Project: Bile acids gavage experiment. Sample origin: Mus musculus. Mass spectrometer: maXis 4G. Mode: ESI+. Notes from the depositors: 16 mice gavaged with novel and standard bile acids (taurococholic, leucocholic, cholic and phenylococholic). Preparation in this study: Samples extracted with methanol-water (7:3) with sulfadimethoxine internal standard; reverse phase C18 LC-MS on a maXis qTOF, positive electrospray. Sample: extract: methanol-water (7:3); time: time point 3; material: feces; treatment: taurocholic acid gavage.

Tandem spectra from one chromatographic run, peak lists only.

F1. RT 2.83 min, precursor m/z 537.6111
162.0561  152, 208.0605  999, 209.0636  84, 282.0277  72, 453.0569  220, 454.0629  57, 471.0685  288, 472.0720  84

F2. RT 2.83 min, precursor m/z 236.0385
89.0444  32, 94.0704  35, 107.0516  34, 116.0535  71, 122.0650  44, 130.0892  30, 134.0624  70, 136.0795  31, 144.0451  140, 146.0588  52, 151.0916  31, 162.0563  999, 163.0613  85, 164.0713  138, 165.0753  30, 172.0026  31, 184.0115  46, 200.0032  87, 202.0196  109, 206.0090  29, 208.0232  85, 208.0574  25, 210.0439  88, 218.0160  64, 220.0256  96, 223.0313  42, 228.0219  35, 228.0538  88

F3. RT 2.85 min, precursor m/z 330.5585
134.0634  27, 144.0458  21, 162.0567  999, 163.0606  93, 190.0508  59, 202.0185  45, 208.0603  106, 210.0460  38, 220.0294  24, 228.0544  48, 238.0378  88, 246.0074  91, 254.0319  53, 256.0485  164, 264.0166  113, 282.0273  585, 283.0303  67, 300.0377  128, 301.0377  25

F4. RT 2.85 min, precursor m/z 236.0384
91.0576  21, 116.0546  105, 134.0635  107, 136.0796  23, 144.0453  138, 145.0536  35, 146.0605  33, 148.0407  40, 162.0576  999, 163.0606  115, 164.0630  43, 174.0234  29, 184.0059  45, 190.0479  24, 192.0346  35, 193.9911  31, 202.0167  33, 208.0081  38, 210.0442  150, 217.9911  59, 220.0294  51, 221.0305  21, 224.0203  24, 226.0313  32, 228.0543  104, 233.9857  32

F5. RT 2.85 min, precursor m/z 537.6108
162.0561  412, 163.0613  37, 190.0503  307, 191.0525  45, 208.0608  999, 209.0633  109, 282.0264  140, 300.0362  31, 453.0583  757, 454.0614  169, 455.0604  31, 471.0695  309, 472.0736  74

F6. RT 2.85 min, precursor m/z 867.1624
208.0610  102, 282.0270  22, 453.0575  999, 454.0622  228, 455.0636  42, 471.0695  385, 472.0716  99

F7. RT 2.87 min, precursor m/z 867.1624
208.0607  91, 453.0575  999, 454.0610  227, 455.0610  50, 471.0690  386, 472.0716  92

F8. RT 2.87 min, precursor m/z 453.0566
116.0728  72, 136.0731  65, 162.0568  529, 180.1046  59, 190.0546  85, 198.1114  79, 202.0209  130, 208.0569  107, 209.1027  61, 220.0248  77, 230.0392  64, 238.0398  182, 243.1182  98, 245.1809  71, 246.0090  327, 254.0328  250, 256.0501  565, 257.0521  133, 264.0193  300, 265.0276  79, 269.1188  61, 278.1514  72, 282.0273  999, 283.0299  102, 300.0373  255, 305.0451  62, 349.1933  60, 453.0596  83

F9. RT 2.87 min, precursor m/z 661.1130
162.0570  195, 163.0606  30, 186.0889  23, 190.0507  115, 201.1290  24, 208.0606  250, 209.0570  24, 213.1218  21, 246.0078  86, 264.0157  63, 282.0277  795, 283.0323  42, 300.0358  141, 300.1497  23, 301.0381  41, 453.0562  999, 453.1957  42, 454.0610  223, 455.0640  51, 471.0699  341, 472.0709  76, 490.1421  24, 494.0882  55, 499.1192  25

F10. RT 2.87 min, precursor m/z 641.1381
162.0561  130, 163.0592  35, 190.0506  182, 191.0541  20, 208.0605  999, 209.0645  101, 230.0421  252, 282.0254  24, 331.0649  26, 437.0807  41, 453.0572  539, 454.0631  103, 455.0576  37, 471.0668  203, 472.0694  52

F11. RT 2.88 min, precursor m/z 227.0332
107.0543  25, 116.0520  87, 118.0700  30, 119.0534  22, 134.0622  162, 135.1007  29, 136.0765  43, 144.0460  153, 148.0388  27, 156.9964  21, 162.0559  999, 163.0572  58, 164.0761  20, 172.0041  21, 173.0177  42, 174.0230  72, 184.0083  21, 190.0169  47, 192.0343  76, 199.9998  48, 202.0207  79, 208.0308  59, 210.0427  159, 211.0344  35, 218.0078  24, 220.0292  82, 222.0620  25, 224.0246  34

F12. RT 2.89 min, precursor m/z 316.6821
97.0313  97, 110.0736  207, 112.0907  182, 114.0624  79, 116.0736  424, 127.0401  101, 129.1022  83, 134.1015  74, 138.0596  74, 140.0727  80, 150.0933  310, 152.0748  76, 154.0860  88, 157.1083  170, 162.0546  132, 166.0551  77, 169.1359  79, 180.1024  359, 185.1048  139, 195.0889  118, 195.1117  152, 198.1140  174, 211.1542  193, 216.1203  116, 239.1223  127, 239.1485  999, 240.1529  133, 256.1755  91

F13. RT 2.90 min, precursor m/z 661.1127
162.0557  191, 183.1106  94, 187.1447  69, 208.0591  274, 213.1229  88, 216.0983  99, 230.0378  76, 246.0081  145, 255.1500  79, 264.0190  180, 282.0262  539, 283.0312  90, 284.0337  85, 300.0332  85, 310.1733  176, 323.1092  77, 329.1758  77, 357.1741  72, 451.2209  79, 452.1883  74, 452.9959  77, 453.0605  999, 453.1781  88, 454.0642  210, 455.0573  76, 455.2354  73, 471.0754  253, 514.2952  80

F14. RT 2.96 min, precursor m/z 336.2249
84.0533  75, 107.0521  621, 112.0901  115, 114.0955  290, 120.0813  80, 132.0872  86, 133.0306  76, 143.0798  78, 143.1197  127, 146.0582  139, 148.0742  80, 149.0634  239, 162.0557  131, 169.0806  83, 171.1492  155, 176.0738  100, 178.0828  83, 195.0776  103, 206.1181  999, 207.1207  159, 226.0817  83, 234.1250  573, 235.1263  80, 244.0506  77, 254.0282  76, 258.0678  129, 286.0656  77, 319.1976  291

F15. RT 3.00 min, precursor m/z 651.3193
117.0887  40, 129.1054  69, 134.0981  38, 138.0548  62, 145.0617  43, 147.1136  105, 161.1314  38, 195.0764  59, 201.1279  44, 204.0975  53, 212.1385  40, 213.1228  999, 214.1257  134, 239.1221  46, 240.1270  58, 244.0982  38, 244.1334  51, 280.1209  125, 298.1200  86, 327.1699  49, 329.1799  86, 357.1777  79, 367.1729  42, 375.1513  56, 393.2040  79, 421.1936  49, 444.2146  44, 503.2044  42

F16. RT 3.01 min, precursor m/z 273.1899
85.0832  49, 86.1004  217, 100.0803  864, 101.0641  108, 101.0868  60, 107.0485  78, 108.0846  76, 112.0784  81, 121.0820  46, 129.0715  80, 130.0674  110, 131.0754  63, 142.0723  48, 160.1107  411, 161.1106  67, 162.0602  71, 167.1578  63, 168.1398  999, 169.1415  144, 182.0989  53, 184.0164  63, 198.9294  57, 207.0097  59, 210.0429  53, 211.0701  55, 214.1427  628, 228.0789  67, 234.9566  73

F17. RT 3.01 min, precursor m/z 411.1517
102.0577  53, 107.0491  83, 110.0757  58, 120.0816  87, 136.0638  106, 155.1170  54, 156.0762  67, 162.0573  116, 163.0482  58, 182.0837  68, 187.0392  336, 188.0424  67, 194.0909  56, 195.1149  64, 208.0812  58, 213.1223  55, 215.1397  197, 217.1516  63, 233.0656  82, 240.1292  60, 249.0562  173, 251.0704  103, 263.0597  54, 269.0778  61, 277.0474  67, 281.0766  92, 295.0599  999, 296.0607  199

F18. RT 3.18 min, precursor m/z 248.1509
84.0846  110, 91.0572  61, 107.0519  85, 112.1163  178, 113.0746  117, 119.0519  59, 120.0612  66, 131.0505  101, 146.0379  46, 146.0610  45, 147.0461  29, 154.0812  32, 155.1193  390, 163.0399  40, 178.0796  37, 179.0869  63, 181.0647  38, 182.0742  85, 197.0611  50, 197.0959  44, 207.0804  58, 210.0673  127, 211.0716  48, 212.1715  34, 225.0904  999, 226.0939  192, 229.2030  63, 238.0370  36

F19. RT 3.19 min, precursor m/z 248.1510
84.0858  120, 91.0590  65, 103.0595  89, 104.0660  39, 107.0537  301, 112.1162  218, 113.0753  107, 118.0484  38, 120.0594  41, 129.1418  47, 131.0517  97, 132.0561  43, 135.0473  39, 155.1200  485, 178.0791  49, 179.0874  55, 182.0706  83, 184.0097  55, 197.0929  45, 207.0798  87, 210.0654  138, 220.0275  59, 225.0912  999, 226.0956  160, 227.0996  36, 229.2025  41, 238.0388  148, 240.0539  58

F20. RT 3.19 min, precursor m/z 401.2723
86.1010  466, 100.0810  179, 120.0826  57, 141.1031  61, 146.0622  999, 147.0662  156, 162.0575  127, 167.1576  270, 168.1406  316, 174.0571  96, 182.1551  73, 185.1708  100, 189.1240  135, 192.0662  119, 195.1503  298, 196.1348  139, 199.1817  240, 213.1606  530, 214.0444  103, 214.1662  85, 220.0299  66, 227.1754  71, 230.0132  88, 238.0385  100, 240.0551  94, 248.0252  105, 266.0337  338, 281.2233  94

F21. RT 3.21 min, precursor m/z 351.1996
110.0751  36, 123.0575  326, 124.0611  42, 126.0965  38, 128.0500  38, 136.0772  84, 137.0804  36, 140.0329  36, 144.0479  48, 146.0617  169, 157.0802  39, 159.1183  38, 162.0567  999, 163.0590  75, 176.0735  54, 180.0825  40, 192.1219  34, 206.1179  41, 208.0745  62, 237.0856  260, 238.0400  86, 254.0794  49, 262.1867  35, 263.1719  64, 266.0321  108, 300.0935  38, 306.2207  44, 349.1847  35

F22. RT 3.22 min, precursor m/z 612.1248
129.1066  22, 136.0785  27, 146.0625  61, 192.0661  73, 213.1109  20, 230.0139  124, 248.0217  172, 249.0281  27, 266.0325  970, 267.0380  119, 284.0142  28, 284.0437  182, 321.1207  22, 421.0686  999, 422.0719  152, 423.0685  47, 439.0789  264, 440.0898  25

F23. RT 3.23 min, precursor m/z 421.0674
107.0563  57, 130.0905  50, 146.0616  181, 158.1029  43, 186.0191  53, 192.0716  40, 202.0816  43, 214.0402  52, 214.1416  44, 215.1047  47, 215.1336  41, 220.0305  103, 222.0432  93, 226.1187  41, 227.1209  42, 230.0149  137, 238.0373  319, 240.0528  328, 245.0979  45, 248.0247  253, 249.0273  62, 258.0471  44, 266.0331  999, 267.0368  65, 284.0390  188, 286.0399  42, 287.1005  54, 288.1768  51

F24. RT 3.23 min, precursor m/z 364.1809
83.0638  21, 91.0589  22, 107.0547  46, 110.0770  29, 120.0861  21, 135.0932  21, 136.0782  31, 137.0309  27, 146.0619  35, 154.0490  197, 187.1400  20, 189.0564  48, 204.1043  30, 207.0667  80, 215.1083  24, 218.0443  24, 229.0284  20, 234.0747  36, 240.0515  27, 249.0903  23, 250.1174  26, 251.0547  31, 251.0995  999, 252.1050  112, 253.1034  34, 261.1609  23, 318.1798  30, 364.1828  116

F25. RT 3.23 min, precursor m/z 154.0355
102.0480  179, 117.0589  175, 128.0524  588, 129.0596  999, 130.0635  213, 131.0671  106, 132.0456  458, 133.0500  79, 134.0582  68, 146.0601  328, 149.0467  49

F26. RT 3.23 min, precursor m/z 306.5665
120.0826  42, 128.0509  27, 132.0477  34, 134.0641  23, 146.0619  999, 147.0650  75, 174.0557  72, 179.1554  33, 184.0066  37, 186.0227  55, 188.0726  31, 192.0655  76, 194.0958  27, 204.0338  36, 220.0305  81, 221.0359  25, 222.0444  37, 230.0105  87, 238.0385  236, 239.0425  35, 240.0531  242, 248.0225  119, 263.9006  24, 265.9870  23, 266.0318  509, 267.0367  70, 270.0205  23, 284.0449  90

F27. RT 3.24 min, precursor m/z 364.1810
101.0296  57, 107.0534  123, 112.1147  70, 116.0771  63, 120.0824  58, 127.1206  70, 128.1110  393, 129.1079  94, 130.0919  74, 136.0699  88, 146.0623  256, 147.0557  58, 154.0480  93, 162.0557  102, 174.0658  88, 175.1219  68, 177.0799  81, 188.0796  73, 189.0549  211, 192.1503  56, 206.1132  106, 207.0674  186, 208.0663  123, 213.1270  59, 220.1313  140, 251.0995  999, 252.1086  101, 306.1798  61

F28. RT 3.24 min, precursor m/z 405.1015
84.0485  90, 84.0862  182, 86.1009  73, 91.0614  82, 110.0714  118, 120.0835  189, 129.1050  197, 130.0891  76, 136.0776  188, 143.1200  80, 146.0602  107, 147.0830  68, 147.1124  85, 148.0819  71, 155.0844  73, 167.0791  62, 175.1194  72, 180.0766  86, 185.0986  82, 197.1285  87, 201.1088  76, 202.0948  79, 211.0914  76, 214.0475  999, 220.0080  68, 246.1241  70, 266.0322  71, 286.0678  66

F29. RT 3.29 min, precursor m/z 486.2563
107.0515  109, 110.0740  51, 116.0741  50, 129.1046  38, 144.0748  42, 158.0907  41, 159.0895  49, 187.1450  72, 195.1152  36, 201.1262  47, 205.1336  127, 206.1161  999, 207.1231  85, 220.1338  87, 221.1241  35, 222.1109  60, 223.1461  64, 229.1316  36, 249.0956  45, 256.1086  39, 277.1898  115, 278.1898  36, 279.1317  44, 294.2165  120, 307.1610  40, 425.2427  45, 442.2675  85, 443.2692  41

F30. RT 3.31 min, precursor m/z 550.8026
116.0774  136, 131.0890  137, 136.0643  317, 143.1207  513, 154.1649  139, 164.0740  148, 171.1144  999, 175.1202  169, 192.0679  117, 197.1278  143, 200.1013  114, 201.1260  130, 209.1006  107, 213.1273  192, 214.1197  106, 217.0759  143, 242.1464  145, 252.1266  106, 257.1427  109, 279.1301  138, 311.1640  114, 323.0443  220, 323.1497  126, 325.1800  105, 342.1391  118, 387.1906  134, 391.2009  125, 549.2810  219
